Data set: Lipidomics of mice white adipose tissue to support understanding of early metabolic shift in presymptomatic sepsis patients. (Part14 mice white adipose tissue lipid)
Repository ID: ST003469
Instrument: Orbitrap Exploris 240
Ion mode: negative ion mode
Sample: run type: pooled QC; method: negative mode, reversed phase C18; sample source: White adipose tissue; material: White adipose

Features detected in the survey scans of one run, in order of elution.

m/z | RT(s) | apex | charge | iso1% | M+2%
668.142 | 544 | 3.2e5 | - | - | -
752.522 | 544 | 3.6e5 | 1 | 54 | -
667.141 | 546 | 5.2e5 | - | - | -
1030.159 | 546 | 4.1e5 | - | - | -
748.528 | 546 | 2.6e6 | 1 | 53 | 16
953.122 | 546 | 2.3e6 | 1 | 91 | 88
801.126 | 546 | 5.9e5 | 1 | 74 | 52
982.117 | 546 | 3.1e5 | 1 | 92 | -
981.114 | 546 | 2.8e5 | - | - | -
1071.167 | 547 | 6.7e5 | 1 | 86 | 82
846.547 | 548 | 5.7e5 | 1 | 50 | -
908.517 | 548 | 3.2e5 | 1 | 46 | -
1043.178 | 548 | 2.9e5 | 1 | 81 | 91
215.868 | 548 | 4.6e5 | - | - | -
207.837 | 549 | 5.4e5 | - | - | -
205.840 | 549 | 5.1e5 | - | - | -
217.866 | 549 | 3.1e5 | - | - | -
229.921 | 549 | 2.8e5 | - | - | -
838.559 | 552 | 3.8e5 | 1 | 47 | -
219.845 | 556 | 7.3e5 | - | - | -
1048.013 | 556 | 2.8e5 | 1 | 78 | 57
221.842 | 558 | 4.9e5 | - | - | -
261.892 | 558 | 2.6e5 | - | - | -
730.299 | 559 | 2.6e5 | 1 | 47 | 93
299.002 | 560 | 2.9e5 | - | - | -
210.950 | 560 | 5.8e5 | - | - | -
256.955 | 561 | 5.5e5 | - | - | -
493.242 | 561 | 3.2e5 | - | - | -
249.978 | 562 | 5.8e5 | 1 | 8 | -
239.949 | 562 | 4.3e5 | - | - | -
225.897 | 562 | 3.3e5 | - | - | -
1050.150 | 562 | 6.7e5 | - | - | -
221.025 | 562 | 6.5e5 | - | - | -
698.513 | 563 | 1.7e6 | 1 | 45 | 11
297.047 | 563 | 1.0e6 | - | - | -
877.214 | 563 | 9.6e5 | 1 | 75 | 71
371.066 | 563 | 4.8e5 | 1 | 32 | 20
1051.150 | 564 | 5.8e5 | 1 | 96 | -
804.654 | 564 | 2.7e5 | - | - | -
1131.132 | 565 | 2.7e5 | - | - | -
794.547 | 566 | 1.1e6 | 1 | 50 | 42
935.536 | 566 | 8.9e5 | 1 | 32 | 10
940.549 | 566 | 6.5e5 | - | - | -
856.537 | 566 | 5.3e5 | - | - | -
1132.134 | 566 | 3.3e5 | 1 | 79 | 59
1015.088 | 566 | 2.7e5 | 1 | 65 | 47
950.507 | 566 | 2.7e5 | - | - | -
995.076 | 567 | 4.9e5 | - | - | -
821.565 | 567 | 4.6e5 | 1 | 50 | -
888.536 | 567 | 4.0e5 | - | - | -
862.533 | 567 | 3.3e5 | - | - | -
873.566 | 568 | 1.7e6 | 1 | 27 | 10
655.068 | 568 | 6.4e5 | - | - | -
1101.251 | 568 | 3.4e5 | 1 | 100 | 97
934.533 | 569 | 1.7e6 | - | - | -
202.079 | 569 | 1.7e6 | 1 | 13 | -
1002.520 | 569 | 7.5e5 | 1 | 59 | -
941.554 | 569 | 3.6e5 | 1 | 40 | -
918.554 | 569 | 2.9e5 | - | - | -
924.509 | 569 | 2.7e5 | 1 | 50 | -
911.205 | 569 | 2.4e6 | - | - | -
984.134 | 569 | 1.3e6 | - | - | -
933.213 | 569 | 6.3e5 | - | - | -
745.115 | 569 | 6.3e5 | 1 | 74 | 65
995.502 | 569 | 4.6e5 | 1 | 42 | -
1011.122 | 569 | 3.9e5 | - | - | -
913.203 | 569 | 3.7e5 | 1 | 39 | -
1006.217 | 569 | 3.6e5 | 1 | 70 | 34
657.067 | 569 | 3.5e5 | 1 | 41 | 24
1009.552 | 569 | 3.4e5 | - | - | -
996.186 | 569 | 2.9e5 | 1 | 67 | 48
1063.489 | 569 | 2.9e5 | - | - | -
857.541 | 569 | 2.8e5 | - | - | -
728.523 | 569 | 2.7e5 | 1 | 43 | -
889.544 | 569 | 2.7e5 | - | - | -
891.194 | 570 | 1.6e6 | 1 | 60 | -
953.122 | 570 | 7.4e5 | 1 | 96 | 100
935.209 | 570 | 6.2e5 | - | - | -
203.087 | 570 | 5.3e5 | - | - | -
1004.217 | 570 | 4.6e5 | - | - | -
656.068 | 570 | 4.4e5 | - | - | -
889.251 | 570 | 4.2e5 | 1 | 67 | 51
667.141 | 570 | 3.9e5 | 1 | 67 | 65
1044.175 | 570 | 3.8e5 | 1 | 101 | 71
1064.491 | 570 | 3.5e5 | 1 | 61 | -
1070.508 | 570 | 2.7e5 | - | - | -
975.264 | 570 | 2.6e5 | 1 | 63 | 52
461.116 | 571 | 1.1e6 | 1 | 42 | 23
1043.179 | 571 | 3.2e5 | - | - | -
889.197 | 572 | 2.2e6 | 1 | 79 | -
863.162 | 572 | 1.6e6 | 1 | 81 | -
985.132 | 572 | 6.2e5 | 1 | 42 | 21
507.121 | 572 | 5.1e5 | 1 | 41 | -
1005.219 | 572 | 4.5e5 | - | - | -
1032.118 | 572 | 2.8e5 | - | - | -
943.184 | 573 | 2.1e6 | 1 | 86 | 104
921.150 | 573 | 1.8e6 | 1 | 90 | 78
875.145 | 573 | 1.3e6 | - | - | -
876.145 | 573 | 1.2e6 | 1 | 83 | 45
912.204 | 573 | 8.9e5 | - | - | -
934.213 | 573 | 5.1e5 | - | - | -
597.099 | 573 | 4.4e5 | - | - | -
849.110 | 573 | 3.6e5 | 1 | 80 | 56
936.208 | 573 | 3.5e5 | - | - | -
389.076 | 573 | 2.6e5 | - | - | -
970.108 | 573 | 2.3e6 | 1 | 79 | -
600.522 | 573 | 4.1e5 | 1 | 47 | -
1004.133 | 573 | 2.8e5 | 1 | 65 | -
996.094 | 574 | 1.6e6 | 1 | 91 | 98
977.171 | 574 | 9.5e5 | 1 | 72 | 86
1080.143 | 574 | 7.5e5 | - | - | -
972.106 | 575 | 2.6e6 | 1 | 61 | 54
801.126 | 575 | 1.6e6 | 1 | 70 | -
595.100 | 575 | 1.2e6 | 1 | 53 | -
981.226 | 575 | 1.2e6 | 1 | 91 | 91
970.203 | 575 | 9.8e5 | 1 | 96 | 86
962.079 | 575 | 7.1e5 | 1 | 61 | 58
960.078 | 575 | 5.3e5 | 1 | 76 | -
579.070 | 575 | 2.6e5 | 1 | 44 | 35
1095.219 | 576 | 6.5e5 | 1 | 90 | 85
1017.201 | 576 | 3.6e5 | 1 | 97 | 106
1081.144 | 577 | 8.6e5 | 1 | 85 | 58
1070.113 | 577 | 4.9e5 | 1 | 92 | 105
766.539 | 578 | 4.8e5 | 1 | 46 | -
572.481 | 579 | 1.3e6 | 1 | 35 | 30
788.544 | 579 | 1.0e6 | 1 | 48 | -
671.398 | 579 | 5.0e5 | 1 | 40 | 35
599.500 | 580 | 7.4e5 | 1 | 25 | -
650.497 | 580 | 6.9e5 | 1 | 40 | -
724.528 | 580 | 4.4e5 | 1 | 51 | -
661.369 | 580 | 4.0e5 | 1 | 39 | 60
681.427 | 580 | 3.5e5 | 1 | 46 | -
922.578 | 582 | 8.2e5 | - | - | -
743.138 | 582 | 1.3e6 | 1 | 72 | 53
1090.123 | 582 | 6.6e5 | 1 | 44 | 17
789.144 | 582 | 4.5e5 | 1 | 60 | 63
898.578 | 582 | 4.4e5 | 1 | 54 | -
858.526 | 582 | 3.4e5 | - | - | -
445.084 | 582 | 3.0e5 | 1 | 45 | -
493.242 | 582 | 2.8e5 | - | - | -
299.002 | 582 | 2.6e5 | - | - | -
984.549 | 583 | 4.6e5 | 1 | 57 | -
967.181 | 583 | 4.5e5 | - | - | -
1248.104 | 583 | 2.7e5 | 1 | 90 | 63
923.582 | 584 | 4.3e5 | 1 | 31 | -
844.562 | 584 | 3.0e5 | 1 | 56 | 41
1013.088 | 584 | 1.2e6 | 1 | 99 | 91
593.122 | 584 | 8.3e5 | 1 | 54 | 35
1041.124 | 584 | 8.1e5 | 1 | 101 | 58
1050.150 | 584 | 6.7e5 | 1 | 98 | 87
969.175 | 584 | 3.1e5 | 1 | 47 | 25
1257.996 | 584 | 2.8e5 | 1 | 86 | 80
1266.028 | 584 | 2.7e5 | 1 | 122 | -
1040.121 | 587 | 1.1e6 | - | - | -
832.597 | 587 | 7.6e5 | - | - | -
1034.088 | 587 | 3.1e5 | 1 | 56 | -
1032.091 | 588 | 4.6e5 | - | - | -
1030.092 | 588 | 3.3e5 | 1 | 89 | -
1066.073 | 588 | 3.0e5 | 1 | 85 | 86
998.075 | 588 | 1.1e6 | 1 | 62 | 38
977.152 | 588 | 1.0e6 | 1 | 80 | -
1056.043 | 589 | 1.1e6 | 1 | 85 | 107
963.119 | 590 | 1.4e6 | 1 | 80 | 72
992.074 | 590 | 1.0e6 | 1 | 90 | 82
1050.010 | 590 | 9.8e5 | 1 | 60 | 37
1037.120 | 590 | 8.0e5 | 1 | 100 | -
986.045 | 590 | 1.2e6 | 1 | 68 | 89
982.044 | 590 | 1.1e6 | 1 | 85 | 109
880.606 | 590 | 4.2e5 | 1 | 51 | 16
1033.091 | 590 | 3.1e5 | - | - | -
1046.014 | 591 | 1.3e6 | 1 | 89 | -
1037.982 | 591 | 4.1e5 | 1 | 82 | 69
736.528 | 591 | 3.1e5 | - | - | -
1048.012 | 592 | 1.7e6 | 1 | 67 | -
966.110 | 593 | 7.9e5 | - | - | -
1029.159 | 593 | 6.1e5 | 1 | 52 | 23
1063.135 | 593 | 3.4e5 | 1 | 70 | 52
1071.166 | 594 | 2.1e6 | 1 | 106 | 98
1088.149 | 594 | 3.2e5 | - | - | -
968.102 | 595 | 7.3e5 | 1 | 60 | -
1139.154 | 595 | 4.7e5 | 1 | 108 | 99
1090.160 | 595 | 3.6e5 | 1 | 57 | 32
967.107 | 595 | 5.8e5 | - | - | -
976.132 | 595 | 3.6e5 | - | - | -
1162.054 | 595 | 2.8e5 | 1 | 67 | 51
221.842 | 596 | 4.3e5 | - | - | -
948.179 | 596 | 2.8e5 | - | - | -
724.309 | 597 | 5.5e5 | - | - | -
958.070 | 597 | 3.3e5 | 1 | 68 | 63
726.307 | 597 | 5.4e5 | - | - | -
205.840 | 598 | 4.3e5 | - | - | -
207.837 | 598 | 4.2e5 | - | - | -
229.921 | 598 | 2.6e5 | - | - | -
219.845 | 599 | 7.0e5 | - | - | -
215.868 | 601 | 4.3e5 | - | - | -
1049.201 | 601 | 2.9e5 | 1 | 48 | -
1082.120 | 601 | 1.3e6 | 1 | 99 | 83
748.528 | 601 | 6.2e5 | 1 | 50 | 17
1046.200 | 601 | 4.9e5 | 1 | 93 | 93
239.949 | 601 | 3.0e5 | - | - | -
